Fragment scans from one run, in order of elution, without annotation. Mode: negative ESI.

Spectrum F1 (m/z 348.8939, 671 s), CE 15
304.7416	100
74.9037	78
115.9638	68
231.9638	56
169.8311	46
265.0472	46
333.1514	46
330.1241	44
345.0191	44
147.0189	41

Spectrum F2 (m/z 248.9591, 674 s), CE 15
247.0481	100
112.9827	41
191.9529	35

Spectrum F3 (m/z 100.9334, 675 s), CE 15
70.3746	100
100.9357	100

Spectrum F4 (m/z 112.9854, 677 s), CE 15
83.0518	100
94.9497	81
63.0245	53
103.0947	34
97.9290	33
77.8757	31
94.0174	31
85.9461	26
86.0462	26

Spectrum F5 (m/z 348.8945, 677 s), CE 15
112.9844	100
293.1720	86
305.0814	76
294.9318	73
100.9325	49
167.0512	49
194.0442	43
248.0869	43
266.0284	38

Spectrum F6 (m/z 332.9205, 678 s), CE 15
152.0317	100
272.0883	41
183.0036	37
273.9919	35
293.1284	35
319.1198	35
225.8725	31

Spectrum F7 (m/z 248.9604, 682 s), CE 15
121.0325	100
163.1107	63
221.9982	49
84.9370	37

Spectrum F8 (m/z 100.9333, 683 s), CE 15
54.9686	100
100.9335	86

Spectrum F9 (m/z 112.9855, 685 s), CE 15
103.9645	100
58.9720	72
99.9227	59
87.1035	56
59.9256	54
58.0831	49
87.8976	41
99.9282	41
69.9108	38
93.9088	38

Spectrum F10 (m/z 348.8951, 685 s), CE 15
223.0516	100
151.0005	35
96.9616	32
262.0563	30
169.8733	29
100.9313	22
112.9856	21
303.0118	21
321.0826	21
215.1657	20

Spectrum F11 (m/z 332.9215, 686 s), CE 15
218.1994	100
216.0260	59
108.9424	56
246.0463	56
252.0770	56
179.9441	44
112.9858	38
271.0951	38
314.0031	36

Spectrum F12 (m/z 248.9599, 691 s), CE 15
215.8259	100
121.0291	73
234.1116	73
130.9598	69
220.9476	69
193.9590	65

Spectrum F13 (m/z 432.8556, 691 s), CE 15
112.9858	100
304.9447	29
86.0261	28
101.9356	25
206.1779	22
245.9885	18
137.0562	17
251.9761	14
185.9485	12
345.1102	12

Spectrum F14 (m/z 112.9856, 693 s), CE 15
69.9110	100
86.0402	100
84.8940	83
78.0061	80
110.9722	77
99.9228	73
94.8711	57
101.9064	53
90.8700	50
88.9841	47

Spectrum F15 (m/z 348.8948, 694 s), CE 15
184.8630	100
96.9604	77
100.9348	56
136.8987	56
61.9743	53
101.9335	51
167.0107	51
183.0099	46
288.1242	46

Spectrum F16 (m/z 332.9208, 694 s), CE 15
121.0758	100
206.1632	80
227.9827	71
188.0512	69
306.1076	63
112.9857	57
168.8623	49
250.9433	49
157.0255	47
161.0947	43

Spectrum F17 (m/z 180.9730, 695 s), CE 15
93.0351	100
160.6788	77
84.5283	50
140.9402	46

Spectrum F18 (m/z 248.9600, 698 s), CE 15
147.0615	100
205.1230	76
112.9839	67
187.8673	55
204.9596	52
195.0188	48
222.1047	45
206.1627	42

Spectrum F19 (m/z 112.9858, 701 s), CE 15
55.9819	100
90.1090	34
72.9444	31
106.0892	31
67.9513	28
109.0976	26

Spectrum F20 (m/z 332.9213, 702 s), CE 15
100.9349	100
319.1554	84
112.9881	63
205.1595	50
160.8933	48
266.1137	45
298.0306	45
116.9290	34
220.9032	34
266.1432	32

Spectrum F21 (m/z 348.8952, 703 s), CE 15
108.9904	100
99.9272	83
120.9526	49
112.9848	46
218.1287	39
53.9543	37
177.8706	37
195.0663	34

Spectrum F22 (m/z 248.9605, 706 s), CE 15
67.5646	100
116.1918	97
147.0616	86
119.0279	67
56.2238	53

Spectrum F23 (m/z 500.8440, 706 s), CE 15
112.9863	100
139.0016	14
104.0356	12
145.9264	10
100.9349	6
128.0341	6
248.9577	6
183.0083	5
182.8992	5
457.3561	4

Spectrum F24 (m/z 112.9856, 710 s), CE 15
68.9001	100
61.9594	58
102.9227	53
73.0797	46
64.0480	42
99.9260	42
52.0396	37
76.0498	35

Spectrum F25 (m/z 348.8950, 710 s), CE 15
112.9844	100
207.9801	46
224.0552	43
287.1989	32
184.0176	28
267.0282	28
289.0313	27
222.0081	23
138.8866	22
245.1409	20

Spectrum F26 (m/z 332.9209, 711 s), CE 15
57.9392	100
232.8274	92
304.0690	76
253.7284	68
179.1083	61

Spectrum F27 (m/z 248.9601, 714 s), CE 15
220.1423	100
230.8302	84
96.0102	74
234.1104	65
235.1214	65

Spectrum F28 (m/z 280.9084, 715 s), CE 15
170.1174	100
269.0890	81
89.0140	58
125.0133	52
201.8687	40
208.0887	40
92.0257	37
168.0545	33
112.9845	31

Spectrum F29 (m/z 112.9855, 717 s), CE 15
89.9044	100
58.9385	63
95.9914	57
89.8692	46
106.1091	44
64.8997	40
76.0071	31

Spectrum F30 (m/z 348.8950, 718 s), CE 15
273.7086	100
112.9859	80
245.1560	30
288.7920	23
201.1825	20
205.9480	20
115.0014	19
173.8117	18
246.1071	18
122.9744	16

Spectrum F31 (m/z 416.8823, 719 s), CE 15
116.9306	100
112.9852	66
196.0229	59
202.9951	44
239.0333	44
137.1574	28
235.1026	27
283.1059	25
318.1808	25
195.9101	24

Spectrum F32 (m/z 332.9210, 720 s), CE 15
141.8333	100
96.9587	66
175.9523	63
207.1013	63
165.9913	60
112.9882	59
227.2009	54
272.0900	54
290.1317	54
223.0668	51

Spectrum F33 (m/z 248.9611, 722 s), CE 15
210.0533	100
183.0281	97
95.0132	79
219.0915	62
148.0524	58

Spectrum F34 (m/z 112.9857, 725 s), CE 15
101.0704	100
50.0668	90
92.9889	61
68.9481	54
65.0334	49
51.0606	46

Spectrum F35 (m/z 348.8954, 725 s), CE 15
112.9861	100
235.1321	75
266.9998	74
106.0385	72
96.9601	67
104.0023	63
185.0060	56
194.8025	51
62.0432	33
123.0084	30

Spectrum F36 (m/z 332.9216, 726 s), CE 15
272.0633	100
291.0468	74
307.1327	74
114.8410	69
182.0591	69
137.0621	57
112.9857	54

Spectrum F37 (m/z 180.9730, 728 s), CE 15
119.0498	100
82.2623	89
114.8641	78
64.8499	42
124.7037	36
153.0051	33

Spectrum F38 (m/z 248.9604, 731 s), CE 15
221.0563	100
112.9858	55
190.0562	55
100.9363	43
168.9379	38

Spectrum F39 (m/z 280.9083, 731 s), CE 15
208.1058	100
166.0287	92
198.0721	81
193.0077	77
117.9275	73
107.0487	65

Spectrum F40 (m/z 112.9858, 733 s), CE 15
76.0747	100
71.9776	81
75.0989	74
91.0564	71
51.9799	67
108.0476	60
79.9011	48
109.0938	43
62.9861	38
95.9754	38

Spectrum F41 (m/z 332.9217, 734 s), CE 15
112.9877	100
112.9837	81
209.0656	65
301.7922	50
267.8133	45
290.0992	40
246.9827	29
95.1168	27

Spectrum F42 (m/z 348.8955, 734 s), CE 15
112.9846	100
289.9845	21
138.0342	20
150.0282	18
99.9240	17
232.9220	17
130.0434	15

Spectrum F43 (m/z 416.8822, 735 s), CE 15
206.9877	100
112.9881	89
229.9600	87
292.0740	67
199.1345	53
304.1113	47

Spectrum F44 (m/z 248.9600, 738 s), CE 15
94.0305	100
201.9534	79
229.9758	75
190.9784	62
193.0850	62
58.9160	58

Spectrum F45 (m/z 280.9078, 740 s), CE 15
167.0353	100
194.0479	40
96.9090	35

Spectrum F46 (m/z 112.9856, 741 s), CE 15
99.9268	100
65.9905	80
75.0910	61
99.9230	51
58.9437	51
89.9363	37
58.9839	35
59.0520	31

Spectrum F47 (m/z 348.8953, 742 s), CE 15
112.9856	100
220.9857	40
290.0513	30
305.0814	29
238.0637	24
119.0516	22
96.9599	21
265.0759	19
172.9557	18
305.2067	14

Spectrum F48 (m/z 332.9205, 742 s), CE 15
112.9841	100
234.0661	100
94.0373	49
247.1482	35
171.0773	31
207.1375	29
169.8563	27

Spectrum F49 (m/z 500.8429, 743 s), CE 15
112.9854	100
130.9512	28
180.9720	19
175.0916	15
84.9909	11
222.8700	11
92.9065	10
212.8790	10
181.0691	9
136.8961	9

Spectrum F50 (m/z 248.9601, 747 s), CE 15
162.0376	100
121.0294	79
66.9535	41

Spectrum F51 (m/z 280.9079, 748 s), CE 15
179.0826	100
158.0050	87
116.9282	83
197.0829	65
150.0658	61

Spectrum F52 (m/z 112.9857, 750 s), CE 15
82.0144	100
97.1276	70
88.9079	68
101.9195	62
77.0570	54
79.9382	54
60.9159	34
50.0480	30

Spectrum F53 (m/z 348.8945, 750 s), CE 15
112.9864	100
100.9326	44
132.9928	41
168.0561	38
122.9767	37
269.1383	37
97.9309	35
154.9290	32
277.1155	26
184.8643	22

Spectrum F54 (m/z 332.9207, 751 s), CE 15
106.9273	100
116.9280	92
88.9632	89
199.1003	89

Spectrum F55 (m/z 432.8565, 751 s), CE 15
108.9944	100
112.9864	83
114.9883	62
269.0654	59
197.9920	49
136.8948	40
353.1993	37
415.8959	37
187.9402	36
164.9138	31

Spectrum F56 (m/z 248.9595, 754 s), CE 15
55.0556	100
163.0652	65
119.9424	61
191.9510	54
181.0499	48
175.7829	43
185.1024	30

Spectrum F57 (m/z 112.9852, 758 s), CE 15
111.0673	100
104.1045	90
80.0583	42
101.9917	41
91.8940	32
82.0073	25
58.8974	23
70.0623	20

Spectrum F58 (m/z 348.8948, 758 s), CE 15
68.9947	100
112.9855	78
189.0553	44
148.9816	40
178.0106	38
190.1081	36
101.9776	33
280.6885	22

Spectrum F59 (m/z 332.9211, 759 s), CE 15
112.9867	100
272.0880	92
240.1147	49
174.9843	46
172.9371	44

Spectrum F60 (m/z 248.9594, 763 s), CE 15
137.0339	100
167.0372	85
50.5917	69
168.0644	67
71.8613	56

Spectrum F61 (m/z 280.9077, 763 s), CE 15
265.0630	100
253.2189	92
112.9832	83
186.0775	83
144.0545	83
138.0031	67
143.0369	58

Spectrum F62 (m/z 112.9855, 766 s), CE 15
106.0789	100
58.9313	86
106.0699	75
99.9261	67
105.9678	67
87.1220	44
107.1099	39
90.9429	37
100.9150	33
105.8811	33

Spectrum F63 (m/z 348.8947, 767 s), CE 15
117.0691	100
217.1069	64
112.9855	54
73.9701	39
183.0041	38
113.0989	34
150.9171	34
175.0504	33
147.0046	30
113.1507	28

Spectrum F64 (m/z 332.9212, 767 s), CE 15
253.0183	100
242.1614	90
322.0289	76
142.0539	64
188.0830	43
262.0625	38
305.0487	36

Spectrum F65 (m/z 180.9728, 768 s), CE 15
141.0347	100
77.9423	82
119.0498	62

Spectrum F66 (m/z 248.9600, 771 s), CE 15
204.9605	100
99.9292	94
178.9385	53
141.0545	47
165.0540	47
164.0488	44

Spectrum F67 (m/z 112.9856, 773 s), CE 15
57.0039	100
57.9858	90
71.9534	82
84.9217	65
54.0616	55
79.8971	45
99.9263	38

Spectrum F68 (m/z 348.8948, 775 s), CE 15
112.9845	100
161.0342	72
199.8497	45
250.8872	33
100.9368	30
176.9772	28
125.0879	23
210.0645	20
99.9269	17
69.0386	17

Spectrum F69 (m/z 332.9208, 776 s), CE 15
290.0989	100
205.1606	68
303.0230	68
146.0713	56
173.1008	56
191.9501	54
309.1191	51
102.9476	44

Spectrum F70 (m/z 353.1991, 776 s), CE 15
353.1983	100
96.9596	19
183.0135	11
161.0707	8
311.1674	7
270.7876	7
116.9278	7
95.9527	4
326.2225	3
288.0403	3

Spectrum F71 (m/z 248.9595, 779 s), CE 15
116.9284	100
120.0344	29
136.0412	28
192.0702	22

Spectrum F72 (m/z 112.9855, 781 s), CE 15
77.9072	100
75.9746	74
86.9448	68
62.9781	49
101.8896	44
53.0415	38

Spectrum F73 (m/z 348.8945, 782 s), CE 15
112.9846	100
255.1121	48
305.0786	41
89.0229	35
283.2650	33
205.1235	28
301.1022	26

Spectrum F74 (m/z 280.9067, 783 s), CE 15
189.5076	100
73.1319	97
88.8262	67
115.3935	56
172.1258	47

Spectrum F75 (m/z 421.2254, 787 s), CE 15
421.2250	100
353.1993	17
80.9648	15
406.3570	9
356.1476	7
294.9831	6
138.9087	6
113.1530	5
359.9902	5
190.0801	5

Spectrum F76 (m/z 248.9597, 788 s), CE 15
195.1714	100
224.0592	96
137.1108	76
213.0129	76
204.0627	60

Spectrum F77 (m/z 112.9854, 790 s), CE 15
55.9394	100
100.0666	100
94.8914	94
111.1157	91
74.0698	74
62.0345	71
100.9123	69
91.0816	66
96.8565	56
78.0586	50

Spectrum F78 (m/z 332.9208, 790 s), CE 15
112.9851	100
265.0437	35
196.0654	33
272.0845	17
100.9282	13

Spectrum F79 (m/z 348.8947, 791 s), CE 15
112.9856	100
100.9339	32
259.1720	22
114.0290	20
281.1553	17
272.1269	15
243.1059	14
260.0165	12
309.0975	11
237.0857	11

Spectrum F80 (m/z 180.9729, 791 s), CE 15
53.7333	100
113.9628	75

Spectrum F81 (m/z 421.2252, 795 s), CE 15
421.2254	100
80.9655	12
415.2008	8
162.9795	6
187.0384	6
160.1424	6
229.2585	6
388.1990	6
119.9184	6
227.2187	6

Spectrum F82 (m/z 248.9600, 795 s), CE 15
112.9871	100
138.9139	73
182.0601	58
76.9233	40

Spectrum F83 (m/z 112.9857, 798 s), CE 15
85.0709	100
66.0544	100
84.9729	80
84.0804	73
110.8694	59
60.0634	50
78.1103	40
62.0283	39
101.0409	36
63.0291	34

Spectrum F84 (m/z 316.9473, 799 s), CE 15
294.0944	100
112.9843	95
231.9875	76
197.0665	71
167.1179	44

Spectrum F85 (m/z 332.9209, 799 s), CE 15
112.9852	100
199.8548	53
183.0128	33
203.0434	25
265.1541	25
271.1251	22
100.9335	18
189.0015	16
198.0767	15
88.0415	14

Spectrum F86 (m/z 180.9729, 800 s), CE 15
58.0041	100
85.2511	83

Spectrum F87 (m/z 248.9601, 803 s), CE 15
180.0666	100
163.0492	21
197.0266	19
109.9482	18
168.9955	16
211.0996	16
148.9017	15
221.0091	15
202.0447	14
134.0614	14

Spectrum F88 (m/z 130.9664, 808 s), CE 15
66.4906	100
51.1722	34

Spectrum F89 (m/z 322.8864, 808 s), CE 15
183.0122	100
197.0263	54
184.0156	18
239.0764	16
119.0502	15
166.8667	9
198.0381	9
102.9709	7
205.8284	6
130.9653	5

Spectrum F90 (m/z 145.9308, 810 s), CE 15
99.9245	100
102.9345	69
142.0465	62
121.0607	55
63.0858	36

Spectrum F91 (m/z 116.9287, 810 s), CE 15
99.9266	100
116.9304	30
100.9256	12
79.4648	11
82.2500	5
55.2674	5

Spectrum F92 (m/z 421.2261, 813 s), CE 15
421.2263	100
349.7149	51
206.8493	46
269.7913	40
376.6910	38
102.9492	34
174.9561	31
131.8957	28
378.7439	26
190.9249	26

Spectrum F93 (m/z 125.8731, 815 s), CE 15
113.9805	100
97.0033	44
124.1642	36
66.0686	35
108.1246	33
125.8724	30

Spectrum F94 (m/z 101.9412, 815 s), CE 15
99.9257	100

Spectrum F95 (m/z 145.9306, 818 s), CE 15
75.2315	100
101.9332	63
124.2785	34
84.4372	29
89.1666	28
99.9267	27
95.7751	27
72.9573	23

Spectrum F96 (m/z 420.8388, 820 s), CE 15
218.8665	100
174.8780	92
102.9494	91
204.8553	64
146.9380	61
195.9134	47
206.8488	47
151.9225	44
130.8892	39
250.8388	35

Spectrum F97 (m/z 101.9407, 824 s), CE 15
64.9203	100
68.9869	60

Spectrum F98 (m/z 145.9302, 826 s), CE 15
118.4672	100
82.3037	59
97.3911	56
117.6024	35
98.9414	25
54.8504	19

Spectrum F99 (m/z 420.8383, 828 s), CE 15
174.8775	100
149.9072	64
151.9228	61
218.8660	51
206.8484	49
102.9479	44
195.9124	36
250.8347	33
239.9014	32
130.8875	28

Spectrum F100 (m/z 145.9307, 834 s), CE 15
102.0095	100
83.9602	83
100.9994	78

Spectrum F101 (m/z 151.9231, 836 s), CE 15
140.2165	100

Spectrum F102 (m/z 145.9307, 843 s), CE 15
67.9752	100
126.5506	67

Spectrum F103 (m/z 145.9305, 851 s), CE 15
88.0391	100

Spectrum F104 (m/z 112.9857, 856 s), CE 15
105.1932	100
99.9253	84

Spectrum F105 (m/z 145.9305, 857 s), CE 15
126.6365	100
82.2105	92
116.7658	92
54.9305	69
100.8019	56
60.4751	42

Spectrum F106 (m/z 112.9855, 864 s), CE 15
99.9249	100

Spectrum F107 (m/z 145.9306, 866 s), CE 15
143.3366	100
81.0157	93
132.1281	62
72.0629	59
64.5845	57
92.7833	48

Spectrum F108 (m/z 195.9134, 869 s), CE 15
135.9012	100

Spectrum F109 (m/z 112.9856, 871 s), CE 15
99.9241	100

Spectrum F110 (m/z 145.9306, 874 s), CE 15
112.9862	100
140.7817	62
92.2712	43
63.9518	33
61.4871	29
106.1003	24

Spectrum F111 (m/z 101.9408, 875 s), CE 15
83.3664	100

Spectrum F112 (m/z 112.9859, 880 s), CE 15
76.2674	100
60.7263	56
99.9247	51

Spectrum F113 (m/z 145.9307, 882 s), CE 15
113.3554	100
59.8448	68
71.2836	63

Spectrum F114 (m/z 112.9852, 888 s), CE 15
88.3478	100

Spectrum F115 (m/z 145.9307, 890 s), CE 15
57.0986	100
83.3475	62
79.7910	52

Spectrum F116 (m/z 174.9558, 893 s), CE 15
85.3821	100
68.4421	58
86.9790	51
130.9662	26

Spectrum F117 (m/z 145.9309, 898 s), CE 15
97.0610	100

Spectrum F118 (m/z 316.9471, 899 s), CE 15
272.8848	100
303.1842	89
174.9556	82
209.8627	66
227.8836	61
230.8859	58
210.8830	53
193.8615	47
160.8941	45
166.0257	45

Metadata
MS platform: Waters SYNAPT G2-S
